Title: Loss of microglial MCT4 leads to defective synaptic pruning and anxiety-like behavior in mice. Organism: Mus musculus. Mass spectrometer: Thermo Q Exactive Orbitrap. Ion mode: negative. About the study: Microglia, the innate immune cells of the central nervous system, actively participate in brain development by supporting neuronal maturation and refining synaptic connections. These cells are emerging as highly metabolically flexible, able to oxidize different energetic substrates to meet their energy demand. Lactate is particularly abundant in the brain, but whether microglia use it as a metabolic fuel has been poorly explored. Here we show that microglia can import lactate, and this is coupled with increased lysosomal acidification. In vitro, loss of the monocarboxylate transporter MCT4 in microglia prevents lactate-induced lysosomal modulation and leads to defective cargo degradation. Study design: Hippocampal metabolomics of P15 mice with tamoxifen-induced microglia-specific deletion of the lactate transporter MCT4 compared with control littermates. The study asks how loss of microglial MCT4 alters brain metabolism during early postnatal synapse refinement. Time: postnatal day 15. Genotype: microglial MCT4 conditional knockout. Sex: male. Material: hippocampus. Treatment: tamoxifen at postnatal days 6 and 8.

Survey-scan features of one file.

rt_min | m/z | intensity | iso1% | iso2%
0.04 | 95.023 | 6.4e4 | - | -
0.05 | 91.029 | 8.4e4 | - | -
0.06 | 164.888 | 3.5e3 | - | -
0.07 | 154.050 | 3.2e3 | - | -
0.07 | 173.081 | 3.1e3 | - | -
0.07 | 128.958 | 2.9e3 | - | -
0.07 | 158.949 | 2.9e3 | - | -
0.08 | 169.122 | 4.0e3 | - | -
0.08 | 153.054 | 3.2e3 | - | -
0.08 | 116.971 | 3.0e3 | - | -
0.09 | 208.934 | 3.7e3 | - | -
0.09 | 104.017 | 3.5e3 | - | -
0.09 | 112.986 | 3.0e3 | - | -
0.10 | 196.935 | 3.2e3 | - | -
0.10 | 204.903 | 3.1e3 | - | -
0.10 | 212.978 | 2.9e3 | - | -
0.13 | 238.912 | 3.6e3 | - | -
0.13 | 213.149 | 3.3e3 | - | -
0.13 | 214.939 | 2.9e3 | - | -
0.14 | 91.029 | 6.7e4 | - | -
0.14 | 134.895 | 4.4e3 | - | -
0.14 | 115.002 | 4.2e3 | - | -
0.14 | 177.982 | 3.3e3 | - | -
0.14 | 285.083 | 3.0e3 | - | -
0.15 | 222.120 | 4.7e3 | - | -
0.15 | 198.953 | 3.3e3 | - | -
0.16 | 134.959 | 3.4e3 | - | -
0.17 | 116.923 | 7.4e3 | - | -
0.17 | 164.956 | 4.0e3 | - | -
0.17 | 241.217 | 3.7e3 | - | -
0.17 | 144.065 | 3.0e3 | - | -
0.17 | 170.081 | 2.9e3 | - | -
0.18 | 116.933 | 4.7e3 | - | -
0.19 | 95.979 | 6.9e4 | - | -
0.19 | 145.051 | 5.0e3 | - | -
0.19 | 139.039 | 3.7e3 | - | -
0.19 | 118.031 | 3.1e3 | - | -
0.19 | 232.965 | 2.9e3 | - | -
0.20 | 97.028 | 2.9e3 | - | -
0.21 | 122.974 | 4.7e3 | - | -
0.21 | 136.039 | 3.3e3 | - | -
0.22 | 144.055 | 4.1e3 | - | -
0.22 | 75.026 | 3.7e3 | - | -
0.22 | 164.888 | 3.4e3 | - | -
0.24 | 91.029 | 6.6e4 | - | -
0.24 | 95.979 | 6.4e4 | - | -
0.24 | 147.066 | 4.5e3 | - | -
0.24 | 352.856 | 3.7e3 | - | -
0.24 | 299.098 | 3.4e3 | - | -
0.24 | 194.914 | 3.2e3 | - | -
0.24 | 159.101 | 2.8e3 | - | -
0.25 | 100.984 | 5.5e4 | - | -
0.25 | 99.924 | 1.1e4 | - | -
0.25 | 102.054 | 3.2e3 | - | -
0.25 | 165.040 | 3.0e3 | - | -
0.25 | 136.014 | 2.9e3 | - | -
0.26 | 137.023 | 3.4e3 | - | -
0.26 | 151.061 | 3.0e3 | - | -
0.27 | 196.935 | 3.1e3 | - | -
0.27 | 145.061 | 3.1e3 | - | -
0.29 | 76.968 | 5.9e4 | - | -
0.29 | 83.026 | 3.1e3 | - | -
0.30 | 83.049 | 3.2e3 | - | -
0.31 | 198.900 | 5.4e3 | - | -
0.31 | 169.122 | 3.4e3 | - | -
0.31 | 166.930 | 3.3e3 | - | -
0.31 | 235.100 | 3.2e3 | - | -
0.31 | 157.050 | 4.4e3 | - | -
0.31 | 165.931 | 3.7e3 | - | -
0.32 | 116.923 | 6.9e3 | - | -
0.32 | 115.001 | 3.6e3 | - | -
0.32 | 96.044 | 3.0e3 | - | -
0.32 | 311.013 | 2.9e3 | - | -
0.32 | 91.920 | 2.9e3 | - | -
0.34 | 289.945 | 3.1e3 | - | -
0.35 | 145.050 | 4.9e3 | - | -
0.35 | 188.899 | 3.6e3 | - | -
0.36 | 100.998 | 7.2e4 | - | -
0.37 | 94.982 | 9.2e3 | - | -
0.37 | 277.874 | 4.6e3 | - | -
0.37 | 168.040 | 3.4e3 | - | -
0.37 | 128.958 | 3.3e3 | - | -
0.37 | 167.070 | 3.3e3 | - | -
0.37 | 129.065 | 3.3e3 | - | -
0.37 | 183.076 | 3.0e3 | - | -
0.38 | 134.972 | 7.5e4 | - | -
0.38 | 166.956 | 2.9e3 | - | -
0.38 | 149.936 | 8.7e3 | - | -
0.39 | 146.922 | 5.0e3 | - | -
0.39 | 97.028 | 3.6e3 | - | -
0.39 | 130.013 | 3.0e3 | - | -
0.39 | 119.060 | 2.9e3 | - | -
0.40 | 171.019 | 3.3e3 | - | -
0.41 | 151.039 | 3.2e3 | - | -
0.41 | 143.914 | 2.9e3 | - | -
0.42 | 176.969 | 1.0e4 | - | -
0.42 | 116.923 | 7.7e3 | - | -
0.43 | 75.018 | 3.2e3 | - | -
0.43 | 102.955 | 4.7e3 | - | -
0.43 | 142.024 | 3.4e3 | - | -
